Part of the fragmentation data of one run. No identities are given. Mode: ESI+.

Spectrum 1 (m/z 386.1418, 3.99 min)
mz:120.0186 int:7
mz:121.0743 int:6
mz:131.0587 int:5
mz:151.0900 int:8
mz:152.0440 int:8
mz:159.0908 int:5
mz:163.0905 int:7
mz:166.0862 int:10
mz:179.1024 int:6
mz:184.1491 int:15
mz:195.0947 int:6
mz:211.0312 int:8
mz:211.1256 int:9
mz:229.0775 int:5
mz:251.0546 int:11
mz:267.1380 int:5
mz:314.0846 int:6
mz:315.0892 int:6
mz:330.0760 int:51
mz:331.0807 int:10
mz:333.1989 int:7
mz:334.2102 int:6
mz:342.0766 int:141
mz:343.0835 int:208
mz:344.0916 int:68
mz:345.0970 int:14
mz:355.1093 int:6
mz:356.0909 int:24
mz:357.1034 int:20
mz:358.1089 int:9
mz:384.1668 int:8
mz:384.2443 int:32
mz:386.1418 int:1000

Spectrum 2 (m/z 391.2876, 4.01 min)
mz:109.0747 int:9
mz:115.0572 int:6
mz:123.0551 int:7
mz:130.0241 int:6
mz:149.0821 int:9
mz:155.0821 int:10
mz:165.0801 int:35
mz:166.0879 int:277
mz:167.0911 int:28
mz:173.0946 int:7
mz:177.1180 int:21
mz:179.0964 int:78
mz:180.1043 int:21
mz:193.1133 int:64
mz:194.1195 int:8
mz:207.1336 int:8
mz:208.1395 int:7
mz:221.1473 int:61
mz:222.1547 int:9
mz:233.1467 int:32
mz:235.1537 int:7
mz:251.1621 int:14
mz:261.1453 int:57
mz:262.1507 int:15
mz:263.1590 int:7
mz:279.1565 int:91
mz:280.1614 int:27
mz:357.2437 int:9
mz:373.2771 int:43
mz:374.2771 int:14
mz:375.2528 int:9
mz:375.2933 int:10
mz:389.1831 int:10
mz:389.2160 int:7
mz:389.2430 int:6
mz:391.2876 int:1000

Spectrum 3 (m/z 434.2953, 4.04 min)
mz:83.0287 int:22
mz:95.0305 int:13
mz:110.0427 int:923
mz:111.0461 int:50
mz:156.0535 int:1000
mz:157.0577 int:89
mz:302.0800 int:45
mz:320.0916 int:19
mz:370.2765 int:77
mz:371.2787 int:16
mz:398.2742 int:16
mz:416.2842 int:225
mz:417.2845 int:50

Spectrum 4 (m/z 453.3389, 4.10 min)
mz:81.0388 int:82
mz:95.0549 int:64
mz:107.0548 int:67
mz:109.0711 int:71
mz:112.0598 int:139
mz:115.0603 int:83
mz:116.0419 int:215
mz:121.0727 int:133
mz:123.0929 int:67
mz:130.0710 int:69
mz:131.0590 int:72
mz:133.0734 int:69
mz:135.0921 int:67
mz:140.0430 int:321
mz:145.0770 int:71
mz:149.1098 int:107
mz:158.0702 int:406
mz:175.0974 int:426
mz:176.0959 int:69
mz:184.0517 int:61
mz:243.1946 int:62
mz:261.2072 int:57
mz:277.2013 int:68
mz:333.1635 int:113
mz:335.2542 int:55
mz:351.1756 int:165
mz:369.1872 int:96
mz:376.2744 int:161
mz:418.2979 int:125
mz:435.3295 int:1000
mz:436.3292 int:357
mz:437.3379 int:69
mz:451.1523 int:98
mz:451.2584 int:102
mz:451.3181 int:60
mz:453.3374 int:579

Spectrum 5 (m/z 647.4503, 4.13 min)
mz:299.1854 int:18
mz:317.1975 int:198
mz:318.2006 int:40
mz:335.2092 int:1000
mz:336.2123 int:249
mz:337.2151 int:27

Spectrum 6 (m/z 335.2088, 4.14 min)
mz:81.0373 int:33
mz:83.0529 int:15
mz:91.0245 int:18
mz:93.0350 int:16
mz:95.0556 int:24
mz:98.9450 int:15
mz:107.0537 int:19
mz:133.0793 int:19
mz:135.0921 int:15
mz:140.1179 int:20
mz:146.0759 int:15
mz:149.1130 int:24
mz:151.0171 int:21
mz:163.1246 int:18
mz:169.0290 int:26
mz:173.0239 int:16
mz:173.9973 int:19
mz:205.0544 int:18
mz:223.0402 int:21
mz:229.0618 int:14
mz:238.1044 int:14
mz:241.0564 int:25
mz:246.0788 int:14
mz:248.0931 int:16
mz:259.0724 int:20
mz:277.2031 int:20
mz:278.2010 int:16
mz:294.2345 int:20
mz:299.1842 int:57
mz:315.1539 int:24
mz:316.1548 int:19
mz:317.1961 int:533
mz:318.1983 int:97
mz:319.2024 int:24
mz:333.1635 int:190
mz:335.2080 int:1000

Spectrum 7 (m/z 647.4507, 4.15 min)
mz:299.1863 int:15
mz:317.1976 int:167
mz:318.2007 int:36
mz:335.2087 int:1000
mz:336.2123 int:199
mz:337.2159 int:28
mz:351.1754 int:11

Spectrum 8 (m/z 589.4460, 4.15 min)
mz:81.0374 int:65
mz:83.0537 int:63
mz:95.0554 int:61
mz:99.0506 int:65
mz:109.0714 int:53
mz:111.0522 int:101
mz:121.0734 int:80
mz:123.0898 int:65
mz:131.0594 int:54
mz:135.0906 int:80
mz:139.0507 int:55
mz:145.0766 int:68
mz:147.0927 int:65
mz:149.1091 int:61
mz:151.0881 int:108
mz:157.0637 int:176
mz:159.0926 int:52
mz:161.1093 int:151
mz:163.0893 int:67
mz:173.1103 int:62
mz:175.0757 int:94
mz:175.1271 int:75
mz:179.1211 int:66
mz:187.1289 int:60
mz:201.1440 int:54
mz:231.1915 int:56
mz:241.1777 int:70
mz:259.1902 int:168
mz:277.2026 int:1000
mz:278.2056 int:193
mz:295.2137 int:241
mz:307.1790 int:51
mz:317.2355 int:92
mz:335.2087 int:127
mz:401.3315 int:83
mz:413.3361 int:56

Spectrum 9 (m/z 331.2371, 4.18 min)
mz:67.0202 int:186
mz:79.0209 int:250
mz:81.0382 int:345
mz:83.0535 int:222
mz:91.0233 int:205
mz:93.0398 int:571
mz:95.0549 int:1000
mz:97.0356 int:190
mz:105.0409 int:366
mz:107.0571 int:436
mz:109.0728 int:480
mz:111.0518 int:143
mz:119.0581 int:415
mz:121.0745 int:317
mz:123.0532 int:319
mz:123.0892 int:166
mz:131.0602 int:128
mz:133.0743 int:254
mz:135.0906 int:368
mz:137.0703 int:412
mz:139.0858 int:197
mz:141.0664 int:267
mz:147.0563 int:128
mz:147.0932 int:197
mz:149.1085 int:157
mz:151.0881 int:407
mz:161.1099 int:300
mz:163.0891 int:373
mz:163.1251 int:134
mz:165.0682 int:159
mz:165.1058 int:219
mz:175.1284 int:136
mz:179.1210 int:130
mz:259.1910 int:162
mz:277.2014 int:577
mz:329.0807 int:149

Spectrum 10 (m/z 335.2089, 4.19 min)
mz:67.0196 int:61
mz:79.0224 int:128
mz:83.0500 int:59
mz:86.0293 int:61
mz:91.0233 int:69
mz:93.0406 int:55
mz:95.0205 int:63
mz:95.0553 int:97
mz:104.0417 int:48
mz:105.0394 int:55
mz:109.0713 int:56
mz:110.0773 int:65
mz:123.0878 int:74
mz:124.9918 int:53
mz:131.0579 int:51
mz:133.0734 int:91
mz:135.0920 int:54
mz:140.0868 int:48
mz:147.0316 int:64
mz:159.0930 int:46
mz:163.0520 int:63
mz:163.1175 int:60
mz:185.1096 int:54
mz:194.1416 int:53
mz:217.1196 int:51
mz:233.0550 int:89
mz:247.0718 int:50
mz:254.0671 int:86
mz:279.1721 int:59
mz:279.2171 int:75
mz:294.2324 int:95
mz:315.1971 int:61
mz:317.1941 int:367
mz:318.1985 int:89
mz:333.1898 int:146
mz:335.2097 int:1000

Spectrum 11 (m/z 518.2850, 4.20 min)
mz:95.0552 int:52
mz:121.0739 int:31
mz:133.0752 int:49
mz:135.0906 int:30
mz:139.0862 int:41
mz:172.9996 int:59
mz:175.1263 int:69
mz:179.1227 int:95
mz:197.0287 int:84
mz:205.1396 int:29
mz:215.0407 int:95
mz:216.0455 int:35
mz:233.0533 int:128
mz:259.1911 int:30
mz:277.2028 int:117
mz:278.2070 int:37
mz:295.2135 int:70
mz:303.2198 int:435
mz:304.2233 int:98
mz:321.2301 int:71
mz:346.2644 int:98
mz:350.2100 int:30
mz:351.1754 int:57
mz:359.2479 int:50
mz:369.1856 int:1000
mz:370.1897 int:246
mz:371.1917 int:32
mz:377.2596 int:351
mz:378.2640 int:100
mz:387.1975 int:558
mz:388.2004 int:137
mz:457.2286 int:130
mz:458.2308 int:33
mz:475.2406 int:334
mz:476.2444 int:84
mz:518.2814 int:51

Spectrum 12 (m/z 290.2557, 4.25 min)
mz:88.0442 int:170
mz:89.0478 int:11
mz:118.0585 int:75
mz:122.0537 int:26
mz:228.2111 int:13
mz:242.2313 int:1000
mz:243.2358 int:127
mz:244.2385 int:10
mz:272.2459 int:42
mz:290.2552 int:416

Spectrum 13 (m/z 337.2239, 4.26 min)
mz:95.0554 int:84
mz:102.0648 int:30
mz:105.0412 int:67
mz:119.0593 int:31
mz:120.0499 int:35
mz:121.0718 int:38
mz:122.0332 int:34
mz:123.0509 int:41
mz:131.0578 int:29
mz:133.0751 int:48
mz:137.0340 int:28
mz:143.0644 int:41
mz:145.0781 int:61
mz:149.0747 int:44
mz:157.0804 int:28
mz:161.0732 int:37
mz:161.1080 int:73
mz:164.0500 int:32
mz:173.0737 int:37
mz:173.1139 int:29
mz:179.0954 int:36
mz:201.1435 int:36
mz:257.0813 int:42
mz:277.1625 int:32
mz:279.1027 int:41
mz:305.0926 int:45
mz:317.1967 int:37
mz:319.2086 int:39
mz:321.0958 int:38
mz:335.1308 int:43
mz:335.1728 int:119
mz:335.2051 int:116
mz:337.2240 int:1000

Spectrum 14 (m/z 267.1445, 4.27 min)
mz:79.0217 int:39
mz:81.0378 int:108
mz:93.0393 int:28
mz:95.0545 int:14
mz:105.0410 int:35
mz:107.0573 int:53
mz:109.0361 int:130
mz:109.0726 int:21
mz:111.0154 int:36
mz:119.0567 int:15
mz:123.0528 int:13
mz:125.0324 int:33
mz:131.0605 int:15
mz:133.0757 int:26
mz:135.0543 int:23
mz:136.0378 int:24
mz:137.0342 int:1000
mz:138.0381 int:54
mz:139.0491 int:22
mz:142.0549 int:21
mz:143.0587 int:30
mz:147.0566 int:26
mz:147.0928 int:24
mz:149.0740 int:11
mz:151.0512 int:69
mz:161.0740 int:44
mz:162.0773 int:11
mz:163.0874 int:11
mz:165.0684 int:17
mz:175.0905 int:12
mz:175.1227 int:26
mz:185.1101 int:55
mz:203.1215 int:25
mz:225.0854 int:13
mz:249.1316 int:12
mz:267.1428 int:11

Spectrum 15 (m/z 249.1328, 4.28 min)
mz:79.0222 int:58
mz:81.0369 int:200
mz:91.0239 int:71
mz:92.0280 int:16
mz:93.0382 int:21
mz:95.0572 int:70
mz:105.0407 int:44
mz:107.0560 int:57
mz:109.0361 int:191
mz:110.0395 int:18
mz:111.0149 int:32
mz:119.0582 int:41
mz:125.0324 int:51
mz:131.0579 int:20
mz:132.0165 int:21
mz:133.0741 int:21
mz:135.0537 int:25
mz:137.0340 int:1000
mz:138.0371 int:90
mz:143.0369 int:59
mz:145.0742 int:18
mz:147.0538 int:22
mz:147.0932 int:34
mz:148.0614 int:16
mz:149.0718 int:17
mz:151.0495 int:47
mz:157.0771 int:16
mz:161.0709 int:40
mz:165.0688 int:14
mz:171.0337 int:554
mz:172.0364 int:76
mz:173.0394 int:22
mz:175.0889 int:16
mz:185.1114 int:22
mz:203.1229 int:14
mz:208.0549 int:16

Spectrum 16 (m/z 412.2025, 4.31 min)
mz:91.0240 int:120
mz:95.0552 int:162
mz:121.0724 int:178
mz:130.0246 int:356
mz:131.0256 int:178
mz:132.0286 int:176
mz:135.0947 int:99
mz:145.0749 int:125
mz:149.1079 int:120
mz:180.1282 int:97
mz:209.0393 int:113
mz:227.0404 int:421
mz:236.1492 int:221
mz:240.2120 int:149
mz:245.0532 int:602
mz:248.1490 int:101
mz:251.1657 int:169
mz:254.1640 int:215
mz:263.0647 int:332
mz:271.2141 int:118
mz:303.1521 int:118
mz:333.1602 int:177
mz:335.1828 int:199
mz:337.2025 int:105
mz:346.2191 int:103
mz:350.2022 int:132
mz:351.1722 int:113
mz:353.1870 int:113
mz:371.2039 int:132
mz:374.2235 int:105
mz:386.1404 int:100
mz:392.2339 int:168
mz:398.2238 int:112
mz:409.2483 int:230
mz:410.2565 int:478
mz:412.2014 int:1000

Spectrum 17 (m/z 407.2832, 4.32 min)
mz:79.0214 int:51
mz:81.0377 int:50
mz:83.0284 int:66
mz:84.0128 int:280
mz:86.0642 int:84
mz:91.0231 int:33
mz:93.0392 int:94
mz:95.0553 int:50
mz:101.0414 int:58
mz:102.0255 int:49
mz:105.0404 int:32
mz:107.0567 int:72
mz:109.0728 int:24
mz:119.0577 int:35
mz:121.0741 int:66
mz:129.0397 int:204
mz:130.0236 int:1000
mz:131.0267 int:52
mz:131.0586 int:52
mz:132.0752 int:44
mz:133.0753 int:28
mz:135.0922 int:65
mz:145.0752 int:29
mz:147.0522 int:279
mz:147.0936 int:34
mz:149.1082 int:71
mz:159.0942 int:32
mz:161.1096 int:27
mz:163.1254 int:40
mz:173.1105 int:44
mz:177.1428 int:33
mz:187.1291 int:26
mz:224.1465 int:37
mz:243.1945 int:55
mz:261.2057 int:56
mz:277.2017 int:32

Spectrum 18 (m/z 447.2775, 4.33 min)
mz:99.0524 int:46
mz:105.0412 int:43
mz:109.0747 int:41
mz:121.0740 int:45
mz:123.0265 int:62
mz:123.0905 int:42
mz:124.0094 int:39
mz:136.0369 int:158
mz:137.0200 int:356
mz:145.0777 int:54
mz:151.0235 int:219
mz:152.0060 int:114
mz:163.1254 int:45
mz:166.0308 int:145
mz:169.0353 int:371
mz:179.1237 int:55
mz:299.1860 int:45
mz:300.2157 int:63
mz:317.1973 int:171
mz:318.1987 int:70
mz:360.2111 int:49
mz:362.2589 int:141
mz:363.2619 int:60
mz:386.1421 int:41
mz:402.2556 int:77
mz:404.1553 int:78
mz:412.2359 int:115
mz:412.2740 int:92
mz:413.2392 int:40
mz:413.2848 int:43
mz:429.2664 int:978
mz:430.2812 int:460
mz:431.2821 int:147
mz:445.2628 int:55
mz:445.3012 int:69
mz:447.2768 int:1000

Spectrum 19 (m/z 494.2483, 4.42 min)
mz:81.0385 int:40
mz:86.0647 int:30
mz:93.0387 int:29
mz:95.0524 int:26
mz:98.9541 int:29
mz:109.0741 int:29
mz:111.0522 int:33
mz:119.0586 int:27
mz:123.0895 int:38
mz:124.9716 int:36
mz:135.0912 int:34
mz:150.0407 int:99
mz:166.0609 int:26
mz:172.9980 int:66
mz:184.0522 int:1000
mz:185.0548 int:92
mz:233.0618 int:29
mz:245.0537 int:30
mz:263.0645 int:40
mz:266.1613 int:27
mz:297.1727 int:61
mz:309.2300 int:186
mz:310.2318 int:27
mz:322.2249 int:26
mz:351.2068 int:64
mz:369.1956 int:62
mz:370.2017 int:80
mz:371.2096 int:40
mz:385.1828 int:41
mz:415.2033 int:26
mz:441.2912 int:42
mz:453.2959 int:84
mz:459.3000 int:29
mz:491.3390 int:32
mz:492.3017 int:52
mz:492.3507 int:31

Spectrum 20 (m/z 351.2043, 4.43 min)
mz:115.0259 int:10
mz:120.0577 int:10
mz:123.0906 int:22
mz:133.0746 int:21
mz:135.0908 int:16
mz:139.0490 int:10
mz:146.0681 int:13
mz:151.0856 int:10
mz:159.1013 int:10
mz:161.1103 int:9
mz:165.0628 int:10
mz:167.0213 int:16
mz:176.1225 int:9
mz:184.0528 int:12
mz:187.0516 int:13
mz:193.1144 int:10
mz:197.0650 int:10
mz:201.1068 int:10
mz:209.0294 int:15
mz:211.0756 int:144
mz:213.0517 int:11
mz:215.0622 int:13
mz:218.0768 int:26
mz:227.0409 int:52
mz:228.0344 int:11
mz:229.0653 int:10
mz:232.1179 int:12
mz:237.0893 int:13
mz:245.0526 int:24
mz:245.0880 int:9
mz:246.0571 int:16
mz:263.0683 int:11
mz:289.2126 int:10
mz:332.2081 int:12
mz:349.1878 int:52
mz:351.2042 int:1000

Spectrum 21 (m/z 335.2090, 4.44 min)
mz:95.0534 int:56
mz:105.0407 int:57
mz:111.0273 int:52
mz:120.0541 int:41
mz:159.0574 int:38
mz:159.0925 int:40
mz:185.0287 int:46
mz:193.1042 int:58
mz:202.0939 int:46
mz:205.0649 int:37
mz:221.1066 int:37
mz:252.0783 int:64
mz:256.0909 int:37
mz:263.1494 int:38
mz:273.1230 int:38
mz:277.1626 int:65
mz:304.0281 int:66
mz:305.0322 int:37
mz:309.1452 int:110
mz:317.1933 int:86
mz:333.0526 int:44
mz:333.1656 int:106
mz:333.1938 int:189
mz:335.2078 int:1000

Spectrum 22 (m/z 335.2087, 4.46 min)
mz:95.0568 int:38
mz:105.0401 int:18
mz:107.0560 int:28
mz:109.0713 int:21
mz:111.0286 int:17
mz:120.0516 int:22
mz:121.0727 int:24
mz:130.0422 int:28
mz:130.9743 int:20
mz:135.0936 int:33
mz:136.9048 int:21
mz:147.0382 int:19
mz:149.1087 int:26
mz:159.0935 int:19
mz:175.0910 int:21
mz:175.1258 int:18
mz:187.0906 int:28
mz:203.0958 int:19
mz:205.0603 int:18
mz:218.0628 int:21
mz:231.1092 int:17
mz:235.1195 int:30
mz:235.1518 int:21
mz:259.0657 int:18
mz:281.0915 int:21
mz:294.2310 int:24
mz:309.1513 int:31
mz:317.1961 int:78
mz:319.2133 int:41
mz:333.1605 int:165
mz:335.2083 int:1000

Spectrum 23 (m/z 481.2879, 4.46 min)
mz:81.0386 int:38
mz:93.0393 int:23
mz:95.0551 int:45
mz:99.0513 int:50
mz:120.0521 int:112
mz:121.0382 int:37
mz:121.0547 int:25
mz:123.0902 int:62
mz:124.0928 int:24
mz:133.0768 int:32
mz:135.0544 int:29
mz:135.0882 int:28
mz:143.0432 int:27
mz:145.0414 int:24
mz:161.1094 int:30
mz:165.1414 int:37
mz:166.0606 int:103
mz:175.1287 int:25
mz:178.0637 int:34
mz:184.0535 int:85
mz:213.1441 int:30
mz:256.0630 int:27
mz:301.1276 int:47
mz:303.2171 int:43
mz:333.1618 int:73
mz:334.1659 int:32
mz:335.2058 int:44
mz:351.1740 int:137
mz:357.1873 int:50
mz:444.3081 int:30
mz:465.2910 int:31
mz:478.3048 int:45
mz:479.2306 int:162
mz:479.2737 int:116
mz:479.3322 int:38
mz:481.2878 int:1000

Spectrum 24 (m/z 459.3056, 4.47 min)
mz:81.0356 int:422
mz:95.0548 int:784
mz:105.0413 int:332
mz:107.0557 int:417
mz:109.0723 int:745
mz:133.0737 int:593
mz:135.0910 int:507
mz:139.0848 int:349
mz:143.0621 int:385
mz:145.0769 int:524
mz:155.0817 int:557
mz:157.0749 int:424
mz:159.0943 int:619
mz:165.1422 int:726
mz:169.0766 int:287
mz:171.0594 int:319
mz:173.0757 int:398
mz:175.1253 int:321
mz:179.1233 int:304
mz:184.0506 int:306
mz:199.0907 int:330
mz:225.1083 int:460
mz:251.1631 int:287
mz:269.1727 int:298
mz:286.1743 int:608
mz:333.1612 int:726
mz:335.2011 int:366
mz:351.1711 int:1000
mz:357.1920 int:328
mz:441.2910 int:424
mz:442.2961 int:403
mz:443.2618 int:516
mz:456.3214 int:572
mz:457.2277 int:396
mz:457.2970 int:405
mz:457.3315 int:507

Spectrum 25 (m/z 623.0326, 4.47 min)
mz:289.9290 int:61
mz:331.9409 int:76
mz:351.9508 int:60
mz:353.9463 int:56
mz:393.9637 int:143
mz:413.9703 int:86
mz:415.9641 int:120
mz:455.9825 int:190
mz:475.9886 int:175
mz:477.9857 int:287
mz:540.0028 int:796
mz:541.0022 int:71
mz:558.0154 int:245
mz:623.0308 int:1000

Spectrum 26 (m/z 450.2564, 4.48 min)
mz:67.0191 int:38
mz:81.0374 int:70
mz:83.0528 int:57
mz:95.0546 int:82
mz:98.9546 int:44
mz:105.0415 int:39
mz:107.0583 int:51
mz:109.0735 int:94
mz:115.0832 int:41
mz:123.0901 int:51
mz:133.0741 int:57
mz:135.0911 int:59
mz:140.0428 int:46
mz:147.0934 int:55
mz:154.9866 int:45
mz:161.1107 int:38
mz:164.0469 int:57
mz:172.9979 int:38
mz:214.1063 int:38
mz:216.0448 int:33
mz:232.1151 int:95
mz:235.1897 int:35
mz:242.1017 int:149
mz:243.1062 int:42
mz:246.1316 int:70
mz:250.1275 int:46
mz:260.1143 int:53
mz:278.1252 int:100
mz:278.2331 int:163
mz:279.1259 int:39
mz:279.2371 int:44
mz:280.2487 int:38
mz:285.2271 int:53
mz:309.2305 int:1000
mz:310.2330 int:204
mz:430.2565 int:34

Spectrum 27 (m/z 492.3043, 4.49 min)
mz:86.0644 int:49
mz:104.0778 int:249
mz:105.0813 int:16
mz:124.9730 int:75
mz:166.0416 int:15
mz:184.0523 int:1000
mz:185.0559 int:71
mz:186.0574 int:11
mz:258.0956 int:26
mz:309.2307 int:36
mz:474.2932 int:39
mz:475.2966 int:13
mz:492.3045 int:131

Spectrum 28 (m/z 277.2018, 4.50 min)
mz:67.0199 int:95
mz:69.0358 int:70
mz:71.0512 int:43
mz:79.0218 int:163
mz:81.0373 int:286
mz:83.0537 int:94
mz:91.0224 int:184
mz:93.0388 int:134
mz:95.0181 int:50
mz:95.0556 int:247
mz:97.0343 int:68
mz:99.0506 int:130
mz:105.0410 int:313
mz:107.0561 int:124
mz:109.0725 int:126
mz:119.0575 int:282
mz:121.0734 int:122
mz:123.0894 int:55
mz:131.0582 int:96
mz:133.0749 int:45
mz:135.0918 int:127
mz:141.1011 int:40
mz:145.0773 int:119
mz:147.0923 int:1000
mz:148.0927 int:49
mz:149.0702 int:119
mz:149.1088 int:40
mz:153.1035 int:117
mz:161.1090 int:80
mz:163.0901 int:106
mz:163.1254 int:52
mz:165.1039 int:86
mz:167.1200 int:118
mz:173.1108 int:97
mz:243.1938 int:74
mz:261.2046 int:80

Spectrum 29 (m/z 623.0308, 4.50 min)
mz:290.9145 int:42
mz:331.9440 int:98
mz:337.2253 int:142
mz:351.9504 int:70
mz:353.1904 int:273
mz:353.9438 int:42
mz:354.1955 int:59
mz:359.2076 int:68
mz:362.2578 int:143
mz:363.2593 int:42
mz:371.2019 int:603
mz:372.2063 int:89
mz:373.9552 int:38
mz:393.9644 int:152
mz:413.9695 int:96
mz:415.9695 int:87
mz:455.9809 int:124
mz:457.9797 int:48
mz:475.9885 int:155
mz:477.9854 int:269
mz:540.0041 int:754
mz:541.0039 int:79
mz:558.0152 int:226
mz:623.0314 int:1000

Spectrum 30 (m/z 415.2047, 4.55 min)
mz:91.0231 int:48
mz:107.0564 int:112
mz:108.0598 int:11
mz:111.0156 int:11
mz:117.0413 int:24
mz:119.0580 int:1000
mz:120.0169 int:35
mz:120.0614 int:123
mz:133.0390 int:28
mz:135.0547 int:168
mz:136.0578 int:17
mz:176.0488 int:23
mz:246.1328 int:139
mz:247.1359 int:14

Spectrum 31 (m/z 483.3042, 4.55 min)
mz:93.0398 int:10
mz:105.0403 int:11
mz:119.0574 int:46
mz:135.0560 int:11
mz:150.0413 int:135
mz:151.0487 int:60
mz:155.0838 int:11
mz:178.0701 int:13
mz:184.0536 int:10
mz:201.1075 int:20
mz:284.1091 int:10
mz:297.1043 int:11
mz:325.2004 int:19
mz:326.2105 int:164
mz:327.2127 int:32
mz:353.1910 int:10
mz:355.2155 int:349
mz:356.2209 int:207
mz:357.2273 int:82
mz:358.2306 int:23
mz:371.1822 int:16
mz:389.1944 int:17
mz:392.1493 int:12
mz:406.1652 int:14
mz:439.3122 int:18
mz:440.3212 int:15
mz:450.1647 int:13
mz:465.1859 int:42
mz:465.2959 int:13
mz:466.1823 int:16
mz:480.2115 int:31
mz:480.2801 int:11
mz:480.3103 int:19
mz:481.2133 int:20
mz:481.2869 int:61
mz:483.3031 int:1000

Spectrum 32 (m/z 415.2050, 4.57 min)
mz:79.0207 int:16
mz:83.0163 int:17
mz:91.0238 int:63
mz:103.0251 int:24
mz:104.0305 int:27
mz:107.0565 int:123
mz:108.0630 int:26
mz:109.0233 int:17
mz:110.0332 int:18
mz:111.0151 int:18
mz:119.0578 int:1000
mz:120.0178 int:142
mz:120.0611 int:91
mz:122.0337 int:26
mz:125.0662 int:16
mz:133.0380 int:27
mz:135.0549 int:161
mz:136.0129 int:27
mz:136.0595 int:23
mz:148.0497 int:42
mz:176.0481 int:90
mz:214.1033 int:21
mz:218.1355 int:22
mz:228.1198 int:30
mz:242.1012 int:153
mz:243.1080 int:20
mz:244.1167 int:33
mz:246.1328 int:501
mz:247.1343 int:51
mz:260.1138 int:119
mz:278.1239 int:146
mz:279.1267 int:33
mz:290.1205 int:16
mz:371.2043 int:18
mz:412.2750 int:17
mz:413.2794 int:23

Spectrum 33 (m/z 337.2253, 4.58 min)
mz:91.0227 int:46
mz:93.0387 int:30
mz:95.0550 int:28
mz:109.0740 int:42
mz:111.0272 int:68
mz:119.0572 int:32
mz:133.0746 int:29
mz:135.0286 int:117
mz:137.0453 int:43
mz:145.0763 int:28
mz:146.0733 int:36
mz:147.0296 int:43
mz:149.0467 int:63
mz:161.0506 int:41
mz:162.1054 int:30
mz:163.0655 int:38
mz:164.1199 int:32
mz:165.0779 int:28
mz:167.0945 int:47
mz:176.1218 int:86
mz:179.0975 int:33
mz:189.0824 int:33
mz:191.0971 int:34
mz:195.0783 int:34
mz:205.1128 int:53
mz:219.1322 int:115
mz:246.2057 int:206
mz:247.2073 int:32
mz:274.2031 int:194
mz:289.2153 int:119
mz:294.2295 int:45
mz:299.1987 int:29
mz:317.2112 int:513
mz:318.2144 int:90
mz:335.2090 int:1000
mz:337.2228 int:750

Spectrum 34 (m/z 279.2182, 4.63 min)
mz:67.0206 int:245
mz:79.0215 int:553
mz:81.0376 int:1000
mz:91.0232 int:539
mz:93.0394 int:909
mz:95.0184 int:239
mz:95.0550 int:997
mz:97.0323 int:117
mz:105.0138 int:158
mz:105.0406 int:671
mz:107.0565 int:741
mz:109.0355 int:104
mz:109.0725 int:348
mz:117.0407 int:198
mz:119.0582 int:490
mz:121.0383 int:126
mz:121.0730 int:579
mz:123.0534 int:153
mz:123.0887 int:102
mz:129.0436 int:174
mz:131.0580 int:242
mz:133.0745 int:269
mz:134.0782 int:127
mz:135.0546 int:171
mz:135.0909 int:379
mz:145.0768 int:387
mz:147.0932 int:405
mz:149.1089 int:247
mz:161.1105 int:216
mz:163.0891 int:443
mz:165.1046 int:480
mz:171.0938 int:132
mz:179.1219 int:215
mz:259.1912 int:128
mz:277.2014 int:313
mz:279.2155 int:109

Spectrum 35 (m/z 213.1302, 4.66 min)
mz:67.0197 int:52
mz:77.0065 int:85
mz:79.0228 int:93
mz:83.0174 int:99
mz:84.0205 int:41
mz:84.9283 int:63
mz:91.0229 int:249
mz:93.0396 int:252
mz:95.0541 int:121
mz:97.0350 int:332
mz:105.0412 int:274
mz:106.0511 int:45
mz:107.0216 int:77
mz:107.0574 int:396
mz:108.0226 int:42
mz:108.0617 int:67
mz:109.0356 int:216
mz:111.0153 int:735
mz:113.0322 int:50
mz:117.0430 int:49
mz:119.0564 int:69
mz:121.0382 int:100
mz:121.0742 int:64
mz:125.0329 int:1000
mz:126.0389 int:50
mz:130.0513 int:69
mz:135.0549 int:444
mz:135.0904 int:295
mz:137.0349 int:145
mz:138.0403 int:112
mz:139.0499 int:81
mz:145.0766 int:84
mz:152.0583 int:63
mz:163.0893 int:124
mz:181.1016 int:88
mz:195.1176 int:59

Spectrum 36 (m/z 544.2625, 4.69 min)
mz:81.0368 int:47
mz:93.0380 int:16
mz:95.0553 int:42
mz:97.0702 int:16
mz:104.0776 int:21
mz:107.0584 int:16
mz:109.0737 int:31
mz:109.9938 int:51
mz:120.9391 int:274
mz:123.0141 int:16
mz:135.0903 int:39
mz:147.0935 int:29
mz:151.1267 int:17
mz:161.1081 int:20
mz:175.1279 int:20
mz:184.0539 int:69
mz:194.9830 int:36
mz:207.9795 int:1000
mz:208.9816 int:49
mz:263.2154 int:19
mz:333.1917 int:74
mz:335.2058 int:89
mz:337.2626 int:565
mz:338.2673 int:136
mz:359.2408 int:21
mz:361.2617 int:25
mz:369.1907 int:33
mz:457.2297 int:46
mz:458.2347 int:35
mz:473.1948 int:65
mz:474.2057 int:17
mz:482.2598 int:19
mz:485.3213 int:45
mz:541.2999 int:23
mz:542.3694 int:35
mz:544.2619 int:63

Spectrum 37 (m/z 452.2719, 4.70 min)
mz:67.0208 int:10
mz:69.0367 int:16
mz:81.0376 int:25
mz:83.0530 int:36
mz:93.0389 int:12
mz:95.0545 int:54
mz:97.0712 int:21
mz:98.9555 int:28
mz:107.0566 int:21
mz:109.0730 int:30
mz:111.0881 int:12
mz:121.0742 int:35
mz:123.0902 int:27
mz:123.9889 int:17
mz:135.0906 int:44
mz:137.1075 int:26
mz:139.0853 int:17
mz:140.0437 int:142
mz:149.1083 int:28
mz:154.9867 int:47
mz:161.1094 int:10
mz:172.9983 int:12
mz:216.0450 int:15
mz:219.1927 int:18
mz:237.2061 int:35
mz:238.2061 int:11
mz:280.2495 int:169
mz:281.2543 int:32
mz:311.2464 int:1000
mz:312.2498 int:214
mz:313.2520 int:29
mz:335.2068 int:12
mz:391.2231 int:11

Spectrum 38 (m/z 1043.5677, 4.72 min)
mz:88.0078 int:46
mz:106.0208 int:114
mz:154.9868 int:86
mz:172.9992 int:44
mz:242.0260 int:17
mz:245.2103 int:41
mz:260.0378 int:58
mz:263.2224 int:181
mz:264.2262 int:34
mz:337.2635 int:1000
mz:338.2668 int:216
mz:339.2704 int:30
mz:350.2592 int:92
mz:351.2632 int:20
mz:417.2334 int:148
mz:418.2374 int:34
mz:504.2689 int:252
mz:505.2723 int:66
mz:506.2743 int:12
mz:522.2795 int:670
mz:523.2828 int:180
mz:524.2853 int:35

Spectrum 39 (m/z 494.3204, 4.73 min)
mz:86.0649 int:53
mz:104.0778 int:244
mz:105.0812 int:16
mz:124.9727 int:65
mz:166.0406 int:16
mz:184.0525 int:1000
mz:185.0556 int:68
mz:258.0945 int:19
mz:311.2458 int:48
mz:312.2495 int:12
mz:476.3088 int:45
mz:477.3113 int:11
mz:494.3198 int:125

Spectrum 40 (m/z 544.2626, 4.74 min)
mz:81.0373 int:20
mz:88.0079 int:32
mz:95.0555 int:21
mz:98.9533 int:27
mz:120.9385 int:105
mz:154.9866 int:23
mz:172.9991 int:27
mz:176.9714 int:65
mz:189.9682 int:46
mz:194.9830 int:191
mz:207.9792 int:293
mz:210.9498 int:18
mz:228.9621 int:18
mz:263.2207 int:36
mz:282.0225 int:23
mz:319.1840 int:19
mz:337.1944 int:41
mz:337.2633 int:553
mz:338.2668 int:173
mz:339.2692 int:24
mz:350.2576 int:20
mz:359.2462 int:38
mz:377.2570 int:67
mz:378.2588 int:21
mz:439.2160 int:245
mz:440.2193 int:67
mz:455.1819 int:122
mz:456.1855 int:38
mz:457.2273 int:1000
mz:458.2314 int:283
mz:459.2323 int:38
mz:473.1928 int:551
mz:474.1964 int:136
mz:475.1974 int:34
mz:526.2516 int:21
mz:544.2628 int:337

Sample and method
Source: Chlorophyllum olivieri
MS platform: impact HD
Extract: methanol
Material: mushroom fruiting body tissue
Setting: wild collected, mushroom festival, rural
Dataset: Mount Pisgah Mushrooms 2019 Samples
